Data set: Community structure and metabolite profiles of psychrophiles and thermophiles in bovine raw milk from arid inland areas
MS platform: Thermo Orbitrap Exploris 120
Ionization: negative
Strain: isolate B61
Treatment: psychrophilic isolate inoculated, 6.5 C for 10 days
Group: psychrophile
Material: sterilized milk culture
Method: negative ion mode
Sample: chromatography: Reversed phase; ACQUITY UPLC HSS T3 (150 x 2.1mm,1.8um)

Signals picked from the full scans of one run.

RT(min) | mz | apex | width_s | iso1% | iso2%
7.29 | 725.159 | 1.5e5 | 4 | - | -
7.29 | 745.392 | 1.5e5 | 8 | - | -
7.29 | 796.598 | 1.4e5 | 4 | - | -
7.29 | 958.745 | 1.3e5 | 3 | - | -
7.29 | 974.734 | 1.1e5 | 2 | - | -
7.29 | 869.559 | 1.1e5 | 2 | - | -
7.30 | 750.522 | 2.0e5 | 1 | - | -
7.30 | 903.749 | 1.7e5 | 8 | - | -
7.30 | 616.544 | 1.6e5 | 4 | - | -
7.30 | 742.622 | 1.4e5 | 2 | - | -
7.30 | 930.706 | 1.4e5 | 4 | - | -
7.30 | 891.174 | 1.3e5 | 4 | - | -
7.30 | 487.402 | 1.2e5 | 3 | - | -
7.30 | 507.389 | 1.6e5 | 2 | - | -
7.30 | 939.534 | 1.4e5 | 7 | - | -
7.30 | 585.298 | 1.4e5 | 4 | - | -
7.30 | 588.328 | 1.3e5 | 4 | - | -
7.30 | 859.628 | 9.9e4 | 2 | - | -
7.31 | 654.479 | 1.5e5 | 2 | - | -
7.31 | 914.718 | 1.3e5 | 2 | - | -
7.31 | 716.160 | 1.2e5 | 1 | - | -
7.31 | 753.545 | 1.9e5 | 5 | - | -
7.31 | 986.757 | 1.6e5 | 5 | - | -
7.31 | 631.348 | 1.4e5 | 7 | - | -
7.31 | 814.340 | 1.3e5 | 4 | - | -
7.31 | 579.144 | 1.2e5 | 2 | - | -
7.32 | 437.277 | 1.5e5 | 2 | - | -
7.32 | 579.035 | 1.2e5 | 1 | - | -
7.32 | 684.526 | 1.7e5 | 2 | - | -
7.32 | 772.542 | 1.6e5 | 5 | - | -
7.32 | 299.027 | 1.5e5 | 2 | - | -
7.32 | 833.522 | 1.3e5 | 7 | - | -
7.32 | 823.370 | 9.5e4 | 6 | - | -
7.33 | 443.338 | 1.9e5 | 3 | - | -
7.33 | 724.611 | 1.0e5 | 4 | - | -
7.33 | 941.737 | 2.0e5 | 24 | - | -
7.33 | 349.242 | 1.7e5 | 4 | - | -
7.33 | 599.376 | 1.7e5 | 7 | - | -
7.33 | 709.326 | 1.2e5 | 3 | - | -
7.33 | 953.744 | 1.2e5 | 5 | - | -
